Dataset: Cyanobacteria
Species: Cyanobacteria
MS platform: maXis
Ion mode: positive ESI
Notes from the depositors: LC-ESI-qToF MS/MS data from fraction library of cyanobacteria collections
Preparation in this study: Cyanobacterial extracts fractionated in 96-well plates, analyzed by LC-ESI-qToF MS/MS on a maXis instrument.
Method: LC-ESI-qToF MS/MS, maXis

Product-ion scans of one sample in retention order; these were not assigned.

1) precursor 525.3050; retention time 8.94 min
MZ	intensity
243.116	4
254.149	4
321.868	3
387.137	4
390.857	4
471.270	3
492.457	3
517.930	3
522.595	100
523.359	9
523.598	56
523.750	3

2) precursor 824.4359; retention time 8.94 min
MZ	intensity
200.169	65
219.173	65
226.949	74
227.118	77
317.099	72
330.290	70
331.170	68
335.267	81
546.288	68
565.404	80
661.721	67
727.413	94
741.393	78
821.581	100

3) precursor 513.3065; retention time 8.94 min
MZ	intensity
128.959	90
157.080	66
158.967	69
175.080	74
227.952	76
243.118	100
292.063	71
306.900	82
433.419	66
461.400	84
470.752	81
495.770	66
510.338	69
511.573	77

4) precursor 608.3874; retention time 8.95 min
MZ	intensity
122.097	59
242.920	56
283.319	72
304.229	80
305.918	61
309.279	54
310.273	100
323.223	59
445.826	62
547.293	58
606.410	86
606.453	72
606.639	61
606.821	83

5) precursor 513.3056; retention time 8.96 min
MZ	intensity
197.052	76
216.992	60
226.953	64
288.919	66
385.763	75
409.225	64
436.301	76
446.922	63
458.250	63
470.133	76
509.576	100
510.286	64
511.304	70
511.422	72

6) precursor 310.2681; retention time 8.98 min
MZ	intensity
121.101	15
125.132	14
135.118	15
149.133	16
153.127	15
156.137	15
193.187	15
198.185	15
240.230	19
254.249	16
268.280	14
275.275	58
276.277	22
293.284	100

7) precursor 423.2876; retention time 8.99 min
MZ	intensity
113.067	67
173.131	49
208.110	49
216.922	100
253.163	53
254.802	57
278.692	56
288.921	95
297.124	46
334.803	49
357.132	44
383.160	60
402.231	58
421.255	48

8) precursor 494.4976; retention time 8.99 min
MZ	intensity
226.953	44
242.287	44
263.256	51
282.281	47
288.919	45
332.300	51
397.401	47
423.345	56
455.333	58
463.847	49
479.372	46
485.785	45
491.294	49
492.546	100

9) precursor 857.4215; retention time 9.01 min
MZ	intensity
158.963	53
190.120	47
192.871	45
218.163	54
226.947	100
381.307	46
495.565	45
499.929	52
520.922	45
675.365	46
829.540	57
853.554	55
853.884	46
855.555	61

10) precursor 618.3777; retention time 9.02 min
MZ	intensity
167.172	7
170.191	8
175.056	9
193.119	7
307.276	8
375.202	7
484.295	7
574.815	7
610.458	9
614.431	22
615.340	10
615.436	100
615.997	10
616.442	57

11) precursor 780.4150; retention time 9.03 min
MZ	intensity
158.961	38
201.170	38
226.954	38
246.125	41
290.220	37
495.293	82
496.298	38
535.446	42
554.323	42
585.476	37
640.369	43
662.967	37
666.831	44
778.478	100

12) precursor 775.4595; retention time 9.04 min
MZ	intensity
168.103	55
200.162	100
239.961	47
260.122	54
279.222	56
283.142	55
288.917	47
315.108	54
326.235	48
438.272	54
636.714	55
687.735	48
708.501	49
768.494	49

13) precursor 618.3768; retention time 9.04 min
MZ	intensity
275.154	12
288.944	11
308.150	11
409.074	11
415.867	10
427.352	11
471.474	11
533.065	11
559.728	11
563.033	11
614.432	37
615.347	10
615.440	100
616.447	52

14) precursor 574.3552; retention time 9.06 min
MZ	intensity
137.064	18
199.145	18
327.250	21
329.168	17
371.161	19
437.199	33
538.298	23
540.359	19
559.437	26
565.364	20
566.424	19
570.286	22
571.414	100
572.411	50

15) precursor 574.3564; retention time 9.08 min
MZ	intensity
170.194	14
201.048	13
226.951	16
371.172	14
399.362	13
443.341	13
518.797	14
527.229	15
532.331	12
553.682	14
561.449	12
570.397	16
571.410	100
572.417	37

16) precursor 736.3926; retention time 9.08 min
MZ	intensity
160.113	83
165.052	85
183.076	83
190.074	85
285.152	74
306.898	79
362.915	85
399.032	100
410.812	81
494.567	77
517.199	87
578.335	83
601.386	81
648.782	81

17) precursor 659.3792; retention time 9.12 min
MZ	intensity
241.134	3
268.161	3
289.935	3
293.228	3
453.277	3
468.307	3
510.503	3
555.250	4
644.479	3
655.778	3
656.756	3
657.452	100
657.556	4
657.601	5

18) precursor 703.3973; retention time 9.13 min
MZ	intensity
142.946	33
158.969	27
184.895	28
226.950	41
320.852	24
362.924	25
409.118	27
430.913	36
431.917	24
432.931	25
466.531	26
634.496	24
677.017	30
701.477	100

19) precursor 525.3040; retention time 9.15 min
MZ	intensity
135.081	2
394.235	2
410.314	2
443.380	2
463.964	2
474.238	2
508.422	3
522.327	2
522.595	100
523.601	47

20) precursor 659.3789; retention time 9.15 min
MZ	intensity
77.891	6
105.072	5
182.153	6
260.893	5
317.915	5
356.900	5
376.194	5
498.792	5
524.813	5
541.828	5
596.479	6
656.473	6
657.453	100
657.533	7

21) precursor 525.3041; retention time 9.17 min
MZ	intensity
210.119	2
213.092	3
243.121	4
269.297	2
270.311	3
392.878	2
479.304	2
521.586	3
522.598	100
522.685	2
523.237	3
523.283	3
523.358	4
523.599	63

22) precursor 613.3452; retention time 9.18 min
MZ	intensity
158.965	83
173.103	85
251.154	76
307.270	71
311.295	93
335.180	71
385.244	76
406.960	80
437.397	91
498.477	100
546.349	69
560.288	69
568.665	75
611.364	88

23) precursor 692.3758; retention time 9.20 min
MZ	intensity
139.025	82
167.093	69
200.167	72
267.006	86
283.973	77
341.181	73
560.870	70
564.379	70
688.424	82
688.513	70
689.506	100
690.414	85
690.771	85
692.366	92

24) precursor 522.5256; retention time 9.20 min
MZ	intensity
142.942	43
166.022	39
237.146	36
270.316	56
271.318	39
275.242	40
309.274	92
310.284	42
415.263	35
484.349	36
514.562	41
519.807	100
520.572	56
520.796	35

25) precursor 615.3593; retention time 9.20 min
MZ	intensity
175.096	3
242.935	4
273.098	5
305.087	4
398.892	5
414.895	4
469.475	3
519.993	4
546.805	3
549.946	4
558.250	4
607.827	4
613.429	100
613.557	3

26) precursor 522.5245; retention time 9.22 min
MZ	intensity
184.890	24
260.119	18
270.315	22
272.926	18
283.198	16
387.136	16
404.734	15
407.260	16
493.146	18
509.397	19
519.807	100
520.312	42
520.582	15
520.812	15

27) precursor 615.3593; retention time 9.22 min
MZ	intensity
133.106	4
184.892	4
229.116	4
272.949	4
277.171	4
310.308	4
322.890	5
374.309	4
425.420	5
449.329	5
451.296	5
575.000	5
612.301	4
613.428	100

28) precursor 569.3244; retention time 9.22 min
MZ	intensity
153.127	56
173.137	62
226.950	66
271.203	55
287.142	100
288.142	55
294.940	95
307.908	56
308.883	67
311.291	79
430.912	56
449.793	60
512.406	56
567.180	60

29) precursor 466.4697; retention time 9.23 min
MZ	intensity
129.984	62
143.184	70
167.067	59
195.121	60
226.953	64
242.286	100
325.951	77
381.022	59
385.174	60
411.237	63
443.095	58
463.295	58
463.338	59
464.238	75

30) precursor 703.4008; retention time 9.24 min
MZ	intensity
158.963	68
181.096	46
226.951	66
273.183	43
312.298	64
350.017	42
362.927	77
419.217	74
430.914	100
618.721	42
637.029	44
699.527	48
701.068	43
701.476	76

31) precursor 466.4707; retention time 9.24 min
MZ	intensity
103.055	88
135.095	98
250.930	75
270.313	89
290.284	100
305.865	86
347.769	82
356.250	75
383.325	79
396.376	81
414.229	98
432.247	79
439.755	82
458.311	100

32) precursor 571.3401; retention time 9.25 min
MZ	intensity
235.131	5
287.151	9
311.206	5
337.018	5
387.277	5
486.150	5
492.766	5
534.378	5
540.828	5
559.906	5
568.024	5
568.482	5
569.402	100
569.481	5

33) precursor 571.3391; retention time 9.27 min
MZ	intensity
111.047	8
137.012	8
350.040	6
381.947	8
399.253	6
464.311	6
533.385	6
555.268	6
561.583	7
565.868	6
568.346	6
569.317	9
569.402	100
569.642	5

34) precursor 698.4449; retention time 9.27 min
MZ	intensity
122.932	31
158.965	31
160.124	34
226.069	34
226.948	37
261.131	35
311.292	100
312.293	45
420.848	32
426.907	31
453.243	34
671.565	31
682.505	31
695.513	37

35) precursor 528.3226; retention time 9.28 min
MZ	intensity
211.052	9
215.118	8
224.910	8
226.953	11
243.146	12
281.170	9
431.999	8
498.299	9
506.245	9
517.101	8
524.879	11
525.376	100
525.634	8
526.378	29

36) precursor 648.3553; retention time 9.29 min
MZ	intensity
112.050	66
150.024	100
226.943	86
256.967	68
378.916	68
398.248	65
406.262	69
412.781	65
429.943	66
476.312	91
504.376	76
611.920	73
629.409	66
646.458	88

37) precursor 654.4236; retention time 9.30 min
MZ	intensity
226.067	9
226.953	14
244.079	14
311.295	100
312.298	32
313.305	15
340.130	8
443.381	9
620.401	8
637.485	28
638.490	12
648.917	9
652.063	10
652.448	10

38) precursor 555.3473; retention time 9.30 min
MZ	intensity
201.010	71
205.122	86
221.856	80
226.950	71
270.136	100
297.169	93
312.299	82
352.894	71
354.095	89
355.204	71
509.411	68
515.311	75
518.841	98
539.844	91

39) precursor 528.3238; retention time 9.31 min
MZ	intensity
75.081	16
85.972	14
155.067	14
217.107	14
275.193	11
408.804	14
420.881	11
495.350	15
497.788	12
498.297	11
513.096	11
525.374	100
526.300	11
526.381	45

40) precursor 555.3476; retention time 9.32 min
MZ	intensity
165.057	57
184.884	52
277.210	62
285.816	66
312.299	63
380.910	54
404.923	67
477.441	67
479.335	54
485.370	56
544.620	66
552.323	52
553.231	100
553.268	54

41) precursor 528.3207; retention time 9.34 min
MZ	intensity
130.968	15
175.148	15
233.747	19
243.121	26
303.133	19
320.859	15
427.248	16
431.139	18
490.542	17
508.710	19
524.869	26
525.373	100
526.379	46
526.455	29

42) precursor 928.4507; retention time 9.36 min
MZ	intensity
106.957	52
216.145	88
217.146	86
218.142	63
226.959	51
315.143	65
400.909	52
430.919	51
511.299	63
534.126	57
562.990	52
713.449	51
733.483	58
739.459	100

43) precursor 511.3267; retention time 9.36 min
MZ	intensity
106.948	9
117.093	8
158.962	10
203.072	11
214.153	9
242.275	8
270.315	10
336.810	10
355.129	11
363.259	9
404.823	9
475.769	10
508.578	100
509.584	66

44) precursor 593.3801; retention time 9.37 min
MZ	intensity
133.084	10
144.935	9
181.169	10
186.081	9
205.196	11
236.732	10
259.788	13
309.272	9
311.293	100
312.301	33
313.303	11
325.944	10
574.554	12
578.500	10

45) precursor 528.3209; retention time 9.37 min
MZ	intensity
226.950	9
252.041	8
301.158	8
313.277	10
315.139	8
321.037	12
325.272	8
516.921	9
524.850	9
525.292	12
525.371	100
525.611	12
526.380	34
526.812	10

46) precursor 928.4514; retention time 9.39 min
MZ	intensity
216.139	100
218.917	51
226.949	52
278.188	42
306.896	42
423.117	46
517.287	48
550.785	47
590.357	54
676.193	45
739.479	58
823.409	54
868.963	46
925.637	45

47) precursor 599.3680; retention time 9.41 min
MZ	intensity
161.078	21
166.032	24
181.155	17
270.201	21
314.751	23
509.334	19
532.489	20
543.812	21
583.388	26
595.415	22
595.816	17
596.343	17
596.591	26
597.409	100

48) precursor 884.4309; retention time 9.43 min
MZ	intensity
198.026	31
216.142	89
218.135	40
264.968	29
376.337	30
502.153	33
523.596	46
583.277	29
669.423	45
670.414	50
695.438	100
696.442	65
697.443	31
785.315	28

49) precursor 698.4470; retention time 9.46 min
MZ	intensity
228.072	16
311.292	100
312.300	18
362.917	15
385.225	13
394.891	13
430.913	32
444.164	13
491.292	22
492.884	14
494.172	12
655.808	14
681.521	41
696.394	15

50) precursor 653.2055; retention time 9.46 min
MZ	intensity
226.950	44
311.293	100
312.293	51
407.220	31
422.237	23
423.249	41
479.247	22
549.273	24
549.314	25
566.282	52
620.407	47
620.899	35
650.935	23
651.438	25

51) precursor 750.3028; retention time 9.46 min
MZ	intensity
107.089	11
200.923	10
226.953	15
555.531	11
653.328	21
693.362	11
709.381	100
710.383	63
711.376	34
712.393	33
712.455	15
713.434	11
747.504	23
748.516	17

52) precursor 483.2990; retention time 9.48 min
MZ	intensity
130.962	13
145.959	15
184.892	15
211.121	15
241.081	12
243.289	13
250.020	12
268.852	13
427.413	14
439.305	15
480.350	13
480.548	100
481.359	21
481.550	44

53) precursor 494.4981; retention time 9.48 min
MZ	intensity
184.892	75
220.935	71
243.286	82
270.327	82
288.923	85
289.921	73
311.262	80
320.018	95
364.109	69
370.163	73
413.439	100
425.141	93
452.299	73
492.700	69

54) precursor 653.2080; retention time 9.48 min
MZ	intensity
158.961	11
311.294	100
312.296	16
379.912	11
465.230	9
549.285	8
566.285	15
567.294	12
575.262	9
620.405	15
620.901	9
637.484	25
638.488	11
649.443	12

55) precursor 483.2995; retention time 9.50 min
MZ	intensity
229.144	10
301.203	9
311.259	12
385.174	12
389.313	11
393.802	9
465.346	10
478.308	11
480.549	100
481.262	20
481.346	13
481.558	19
481.791	9
483.307	11

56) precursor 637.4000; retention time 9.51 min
MZ	intensity
177.111	9
177.174	11
222.141	9
226.954	16
290.186	9
301.148	9
311.294	100
312.300	42
357.349	9
362.927	19
430.915	16
554.266	11
571.407	9
614.084	10

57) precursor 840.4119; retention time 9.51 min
MZ	intensity
216.144	39
217.145	26
218.135	54
226.953	29
288.920	23
343.172	19
498.892	21
625.399	69
651.405	100
652.417	22
702.865	32
737.871	19
798.541	20
837.540	26

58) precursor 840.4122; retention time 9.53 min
MZ	intensity
158.966	31
216.144	57
217.143	43
226.953	100
241.041	22
566.149	23
566.893	25
625.393	62
626.387	29
626.433	25
634.872	29
651.407	94
652.410	45
837.575	25

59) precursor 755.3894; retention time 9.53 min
MZ	intensity
199.060	20
226.949	19
357.155	14
360.112	15
363.253	16
469.279	17
470.287	19
541.298	100
542.304	28
583.339	19
711.386	31
712.384	31
751.408	18
753.453	15

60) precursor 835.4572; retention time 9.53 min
MZ	intensity
158.967	11
216.142	100
226.952	20
362.929	9
410.049	10
521.323	9
566.900	9
625.395	14
651.407	34
652.420	10
765.519	11
770.846	12
831.551	10
833.561	16
